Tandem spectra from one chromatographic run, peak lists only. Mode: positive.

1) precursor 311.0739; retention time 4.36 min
156.0727 100
156.0077 38
108.0416 32
92.0471 19
311.0743 18
245.0985 11
154.0576 9
155.0640 8
173.0527 8
218.0174 7

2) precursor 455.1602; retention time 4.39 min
139.0351 100
289.0647 43
163.0347 17
205.0424 11
151.0369 9
290.0667 9
140.0391 7
179.0677 4

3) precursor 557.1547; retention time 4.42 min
139.0353 100
343.1103 85
153.0150 61
205.0452 53
163.0358 49
301.0634 48
387.1364 37
193.0816 32
344.1155 23
237.1076 22

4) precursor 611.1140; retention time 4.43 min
147.0407 100
153.0150 54
139.0344 40
289.0647 26
303.0415 22
148.0410 9
291.0796 8
163.0365 7
301.0619 6
309.0915 5

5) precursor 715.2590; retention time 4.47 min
221.1122 100
139.0357 99
163.0342 43
175.1048 33
319.0732 26
233.1132 20
222.1148 18
153.0138 15
301.0652 14
371.1422 14

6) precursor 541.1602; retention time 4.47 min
153.0154 100
123.0403 45
193.0820 29
327.1154 28
139.0364 28
389.1520 28
345.1270 27
237.1057 26
165.0528 25
371.1425 24

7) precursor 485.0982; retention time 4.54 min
165.0507 100
153.0145 96
139.0350 78
333.0902 59
315.0814 26
177.0506 25
163.0350 19
334.0935 17
205.0445 16
181.0460 14

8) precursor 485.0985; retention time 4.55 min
165.0509 100
153.0149 97
139.0356 67
333.0899 52
177.0500 34
315.0808 18
163.0359 16
181.0448 16
205.0445 15
334.0931 14

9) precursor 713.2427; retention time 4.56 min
219.0972 100
139.0364 35
175.1040 19
220.1012 13
151.0361 11
195.0829 10
315.0801 9
153.0143 9
369.1299 7
158.0772 6

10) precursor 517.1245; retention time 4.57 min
139.0359 100
153.0145 65
315.0803 54
177.0509 50
205.0452 24
165.0502 13
178.0531 8
140.0399 8
189.0532 8
163.0369 8

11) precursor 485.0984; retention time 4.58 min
165.0509 100
153.0150 99
139.0352 93
333.0903 41
177.0512 32
163.0353 25
315.0797 18
181.0459 16
205.0452 16
166.0542 13

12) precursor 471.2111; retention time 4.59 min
471.2116 100
335.0880 94
333.0726 83
336.0924 16
334.0782 11
153.0178 4
203.0463 4
123.0411 4

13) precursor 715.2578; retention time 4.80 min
221.1133 100
139.0350 90
175.1044 31
163.0358 28
233.1118 25
222.1155 17
371.1421 15
301.0629 13
151.0367 13
158.0759 10

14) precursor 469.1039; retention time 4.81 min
165.0515 100
153.0146 91
317.0948 54
123.0410 34
177.0514 25
153.0516 14
207.0602 13
166.0556 13
147.0400 11
299.0857 10

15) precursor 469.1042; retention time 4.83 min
165.0510 100
153.0146 80
317.0956 65
123.0406 50
177.0504 18
299.0833 16
207.0633 12
318.0981 12
147.0413 11
166.0558 10

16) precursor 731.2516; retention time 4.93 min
341.0950 100
203.0659 69
165.0515 30
342.0994 26
359.1075 24
139.0356 23
511.1143 21
153.0144 16
729.3003 16
191.0658 16

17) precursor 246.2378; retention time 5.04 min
246.2372 100
228.2270 19
88.0738 10
106.0826 7
102.0895 4
202.2056 4
184.2020 3

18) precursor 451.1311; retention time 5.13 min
147.0404 100
131.0459 60
103.0519 14
303.0791 14
132.0507 11
119.0441 8
148.0423 7
448.2950 4

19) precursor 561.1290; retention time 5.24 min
139.0355 100
241.0818 44
253.0801 19
242.0849 9
391.1104 7
153.0120 5
163.0381 4
225.0814 4

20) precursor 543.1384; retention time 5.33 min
203.0655 100
153.0148 56
139.0357 47
341.0963 43
191.0662 25
359.1069 21
204.0680 16
342.0969 14
165.0526 10
163.0341 10

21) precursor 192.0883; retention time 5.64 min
138.0632 100
110.0684 27
123.0398 12
135.0409 7
107.0472 4

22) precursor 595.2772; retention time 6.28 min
335.2513 100
336.2550 26
173.0167 11
135.1111 10
261.2163 10
155.0038 9
261.0320 8
98.9797 7
121.0995 6
145.0991 6

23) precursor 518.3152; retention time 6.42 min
184.0697 100
261.2165 21
135.1156 12
145.0968 8
185.0751 7
86.0938 7
124.9998 6
121.0988 6
173.1288 6
243.2036 5

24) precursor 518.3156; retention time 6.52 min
184.0698 100
518.3152 21
104.1041 20
185.0714 8
124.9959 6
86.0938 5

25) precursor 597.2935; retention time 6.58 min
337.2679 100
338.2692 22
155.0069 12
98.9823 9
263.2313 6
261.0309 5
173.0170 5
335.0651 4

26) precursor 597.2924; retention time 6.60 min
337.2662 100
338.2722 23
155.0086 13
263.2282 8
245.2187 6
149.1231 5
261.0324 4

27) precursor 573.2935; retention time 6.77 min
313.2679 100
314.2721 21
155.0069 12
239.2318 4

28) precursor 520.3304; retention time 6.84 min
184.0698 100
104.1044 27
520.3326 19
124.9945 6
185.0650 5
431.2763 4

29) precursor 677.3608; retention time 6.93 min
677.3613 100
515.3069 14
516.3057 2
347.1610 2

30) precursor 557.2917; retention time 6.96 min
313.2676 100
239.2316 65
314.2720 26
240.2355 16
257.2419 10
95.0839 10
85.0995 7
109.0966 6
123.1136 5
221.2216 5

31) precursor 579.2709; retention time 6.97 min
353.2599 100
354.2619 23
579.2731 14
341.0484 11
248.9984 11
313.2728 5
395.2636 5

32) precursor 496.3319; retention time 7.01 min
184.0697 100
104.1047 21
496.3321 19
124.9969 7
185.0726 6
313.2698 5
478.3216 4

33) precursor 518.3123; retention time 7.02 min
459.2418 100
460.2460 23
146.9776 20
313.2669 18
104.1045 17
518.3126 13
314.2719 5
459.1757 5
478.3277 4

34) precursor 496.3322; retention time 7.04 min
184.0695 100
104.1047 23
496.3304 17
124.9959 7
185.0734 7
313.2696 5
86.0941 5
478.3229 4

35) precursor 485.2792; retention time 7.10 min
313.2688 100
314.2726 23
155.0063 10

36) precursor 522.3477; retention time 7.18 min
184.0698 100
522.3466 25
104.1049 20
185.0741 7
504.3330 6
258.1031 5
124.9970 5
339.2818 4

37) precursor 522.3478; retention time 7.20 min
184.0692 100
104.1047 26
522.3466 19
185.0750 9
124.9960 9
339.2837 7
504.3365 5
258.1032 4

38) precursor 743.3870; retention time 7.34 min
483.3594 100
484.3652 39
189.1089 17
125.0942 16
313.2680 9
227.1243 8
171.0990 7
485.3634 6
184.0703 6
239.2336 4

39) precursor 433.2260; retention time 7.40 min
313.2679 100
433.2261 86
194.9989 29
314.2741 21
415.2129 16
120.9651 16
353.2555 12
176.9905 7
315.2754 6

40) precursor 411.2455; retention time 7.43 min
313.2683 100
155.0076 67
314.2745 21
98.9810 20
239.2319 12
173.0190 10
109.0996 8
95.0835 5
257.2379 4

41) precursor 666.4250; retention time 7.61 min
184.0700 100
666.4256 17
622.0201 14
185.0732 5

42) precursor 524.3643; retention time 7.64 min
184.0703 100
524.3633 32
104.1052 19
506.3517 5
185.0743 5

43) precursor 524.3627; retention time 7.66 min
184.0699 100
524.3626 19
104.1037 18
185.0736 5
124.9981 5

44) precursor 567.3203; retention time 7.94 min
469.3454 100
213.1078 49
157.0834 30
313.2701 29
470.3468 26
175.0926 19
139.0729 18
111.0783 13
155.0062 12
314.2699 9

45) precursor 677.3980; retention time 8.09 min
184.0706 100
313.2717 15
245.1349 14
227.1239 14
641.2600 9
189.1089 8
483.3511 7
185.0722 6
484.3627 5

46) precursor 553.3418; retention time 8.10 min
455.3675 100
313.2700 53
456.3737 37
155.0084 28
314.2726 12
239.2349 12
217.1431 10
97.0987 10
125.0922 8
199.1360 7

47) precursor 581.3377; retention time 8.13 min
483.3619 100
227.1244 39
484.3649 35
125.0937 27
189.1097 26
155.0082 20
153.0889 18
313.2695 16
171.0977 14
239.2330 11

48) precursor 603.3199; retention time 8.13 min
505.3437 100
603.3193 54
506.3456 28
547.2262 27
579.2499 26
483.3614 22
198.1436 17
519.2361 12
423.3188 9
125.0931 8

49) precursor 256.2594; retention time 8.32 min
256.2598 100
102.0894 12
88.0739 8
116.1033 3
130.1183 2
200.2044 2
158.1426 2
172.1666 2
103.0951 2

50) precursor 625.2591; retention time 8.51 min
622.0211 100
623.0245 24
625.2578 16
540.0000 10
538.2501 8
565.2357 6
558.0105 4

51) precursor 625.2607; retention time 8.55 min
622.0217 100
623.0245 24
540.0000 10
477.9832 5
558.0104 4

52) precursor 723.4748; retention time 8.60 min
507.3980 100
467.3671 81
589.4760 49
468.3711 31
508.3988 30
277.2115 28
607.4865 26
590.4808 23
313.2694 20
351.2491 17

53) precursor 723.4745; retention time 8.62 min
467.3682 100
507.3995 77
589.4785 57
468.3714 39
277.2135 34
508.4003 31
607.4913 26
590.4797 24
155.0079 24
313.2684 24

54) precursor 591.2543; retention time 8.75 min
591.2534 100
531.2343 9
533.2481 7
532.2408 7
589.2378 5
487.2423 3
477.3885 2
534.2464 2
589.2006 2
488.2479 1

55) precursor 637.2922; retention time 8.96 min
637.2941 100
620.2916 9
577.2669 8
619.2868 7
537.4262 5

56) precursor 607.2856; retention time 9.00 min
607.2853 100
533.2485 12
535.2617 8
534.2531 4
605.4272 3
536.2641 3
153.0188 2

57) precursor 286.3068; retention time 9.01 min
284.2920 100
116.1046 6
201.0496 6
88.0725 5
102.0889 4

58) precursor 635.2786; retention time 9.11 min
635.2800 100
575.2599 36
576.2616 14
607.2832 8
547.2640 4
577.2619 3
608.2856 3
475.2079 2
487.2080 2
548.2682 2

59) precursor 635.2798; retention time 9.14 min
635.2798 100
575.2585 46
576.2612 19
607.2868 12
547.2616 7
608.2878 5
577.2685 4
548.2709 3
475.2057 3
603.2568 2

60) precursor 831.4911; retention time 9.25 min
571.4657 100
573.4813 98
572.4704 42
313.2693 33
574.4836 27
315.2286 16
259.2029 12
241.1921 10
217.1928 8
239.2330 8

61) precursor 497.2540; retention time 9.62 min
494.5621 100
495.5657 52
189.0057 13
313.2714 7
157.0134 5

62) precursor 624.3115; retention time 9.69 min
621.3024 100
622.3055 51
561.2819 22
562.2849 9
622.0219 5

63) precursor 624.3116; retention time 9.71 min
621.3026 100
622.3060 50
622.0237 26
561.2819 25
562.2851 11

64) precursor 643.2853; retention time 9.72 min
643.2861 100
365.1258 16
305.1138 11
323.1169 4

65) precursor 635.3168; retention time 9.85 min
635.3178 100
561.2814 15
562.2842 7
563.2950 7
564.2960 2
460.2182 2
607.2926 1
461.2267 1
608.2937 1
589.2733 1

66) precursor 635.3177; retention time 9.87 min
635.3177 100
561.2819 23
562.2862 11
563.2953 8
607.2905 3
564.3011 3
589.2754 2
460.2112 2
461.2253 2
608.2946 1

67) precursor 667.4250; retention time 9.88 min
329.1111 100
357.1045 97
389.1308 71
573.4877 30
358.1067 26
330.1149 24
390.1337 18
311.0986 13
574.4835 8
313.2686 7

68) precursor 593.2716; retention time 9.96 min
593.2721 100
503.2406 75
549.2817 39
504.2414 31
550.2867 13
423.3641 9
505.2419 7
565.2748 7
591.4639 5
420.2210 4

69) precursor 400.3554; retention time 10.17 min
400.3544 100
148.0740 65
130.0630 40
103.0523 10
149.0751 6
115.0519 4
105.0348 4
131.0650 3

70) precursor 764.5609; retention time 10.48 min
764.5599 100
184.0708 2
185.0739 1
762.3834 1
538.2609 1

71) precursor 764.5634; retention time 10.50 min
764.5599 100
184.0706 7
262.2510 3
761.5955 2
189.0923 2
327.2825 2
762.5630 2
282.2801 2
591.4979 2
261.2205 1

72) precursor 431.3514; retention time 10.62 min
167.0680 100
165.0886 53
151.0732 48
165.0542 29
431.3534 27
137.0561 19
193.0808 19
177.0887 19
168.0714 16
179.0710 13

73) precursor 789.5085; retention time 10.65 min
184.0706 100
789.5040 33
335.2539 6
185.0775 5
786.0043 5
787.5863 4
787.5359 4

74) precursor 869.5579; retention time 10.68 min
869.5538 100
593.2739 64
592.2643 26
533.2511 24
594.2747 21
195.0860 12
184.0750 10
534.2547 9
595.2849 6
591.2557 5

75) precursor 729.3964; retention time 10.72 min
593.2723 100
729.3959 82
592.2652 50
533.2538 47
594.2742 39
262.2515 27
534.2538 15
595.2797 7
263.2536 7

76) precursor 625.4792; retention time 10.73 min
622.0255 100
623.0281 25
540.0026 11

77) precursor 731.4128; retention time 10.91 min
731.4125 100
671.3885 8
573.4875 4
672.3981 4
728.4664 3
593.2632 3
729.5818 3

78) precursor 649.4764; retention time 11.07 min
649.4766 100
468.3527 17
469.3582 5
204.1111 5
257.1121 2
470.3652 2
222.1183 2
647.4283 2
205.1133 1
262.2578 1

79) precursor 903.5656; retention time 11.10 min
903.5562 100
901.5930 81
625.2654 58
626.2632 26
565.2398 26
885.5453 21
607.2563 20
538.2525 20
621.2703 13
581.2719 12

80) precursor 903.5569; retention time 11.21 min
903.5575 100
625.2612 79
626.2653 32
538.2523 28
565.2403 27
885.5482 21
607.2510 14
537.2469 14
566.2455 13
886.5519 12

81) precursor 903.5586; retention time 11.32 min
903.5576 100
625.2614 84
626.2653 31
538.2535 29
565.2414 27
885.5472 20
607.2511 14
537.2467 14
886.5521 12
566.2440 10

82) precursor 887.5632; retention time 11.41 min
591.2565 100
609.2662 54
887.5630 42
592.2604 40
610.2703 21
608.2590 16
869.5529 14
593.2652 11
870.5538 9
531.2344 9

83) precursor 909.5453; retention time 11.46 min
631.2515 100
909.5457 93
632.2507 41
555.2318 28
581.2133 16
537.2213 15
587.2576 14
613.2402 14
633.2483 8
614.2349 8

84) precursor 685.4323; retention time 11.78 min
685.4318 100

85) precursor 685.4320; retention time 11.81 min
685.4318 100

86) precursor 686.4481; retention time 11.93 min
686.4437 100
670.7811 7
423.2657 6
510.3336 6
475.2816 5
671.1093 5
683.5483 5

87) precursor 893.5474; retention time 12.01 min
539.2390 100
893.5521 43
540.2427 37
615.2545 33
616.2588 10
541.2413 7
583.2305 5
614.2498 4

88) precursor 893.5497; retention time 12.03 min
539.2395 100
893.5502 42
540.2421 39
615.2537 30
616.2563 11
541.2422 6
614.2489 4
583.2277 4

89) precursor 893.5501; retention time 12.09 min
539.2383 100
893.5490 41
540.2411 36
615.2538 33
616.2563 13
541.2426 8
614.2442 5
583.2275 4

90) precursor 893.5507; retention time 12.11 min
539.2376 100
540.2412 36
893.5491 35
615.2526 26
616.2581 13
541.2439 6
583.2263 4

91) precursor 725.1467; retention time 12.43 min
725.1403 100
685.4364 10
423.2666 7
709.4724 7
709.8113 6
686.4407 5
481.3075 5
723.6007 5

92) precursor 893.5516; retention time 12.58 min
539.2411 100
893.5536 78
615.2554 51
540.2436 36
616.2591 22
583.2310 6
541.2452 6
617.2705 5

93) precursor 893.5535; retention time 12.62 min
539.2404 100
893.5549 79
615.2562 52
540.2446 37
616.2594 20
583.2332 7
541.2483 6
614.2502 5
617.2602 5

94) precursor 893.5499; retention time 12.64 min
539.2414 100
893.5534 69
615.2576 49
540.2446 35
616.2597 20
541.2449 7
617.2604 5
583.2276 5

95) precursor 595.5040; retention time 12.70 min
317.2080 100
318.2093 21
595.5051 16

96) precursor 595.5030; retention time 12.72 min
317.2079 100
318.2101 17
595.5056 14

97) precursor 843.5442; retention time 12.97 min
565.2450 100
503.2437 48
566.2484 41
843.5427 23
504.2473 15
521.2537 12
567.2500 8

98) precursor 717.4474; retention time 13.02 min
717.4462 100
619.4718 26
461.2076 24
597.4826 18
715.4244 16
620.4749 15
120.9624 13
437.2040 12
124.9355 11
598.4937 11

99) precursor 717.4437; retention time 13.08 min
717.4447 100
619.4682 26
597.4899 19
461.2066 17
437.2055 17
620.4756 13
715.4240 13
120.9668 11
598.4892 10
599.5009 9

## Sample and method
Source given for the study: food fermentation metagenome
Instrument: maXis
Study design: Global FoodOmics study of food samples including chocolate, tea, egg, dairy and others from a plate of fermented or ethanol-extracted foods. Runs are different food items analysed by LC-MS/MS, plus solvent blanks and standards. The design is a survey of food types rather than a treatment comparison.
Method: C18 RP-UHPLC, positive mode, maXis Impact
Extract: ethanol
Food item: Rose Peony
Material: White tea
Study: GFOP - Food - Plate6 chocolate tea egg
Repository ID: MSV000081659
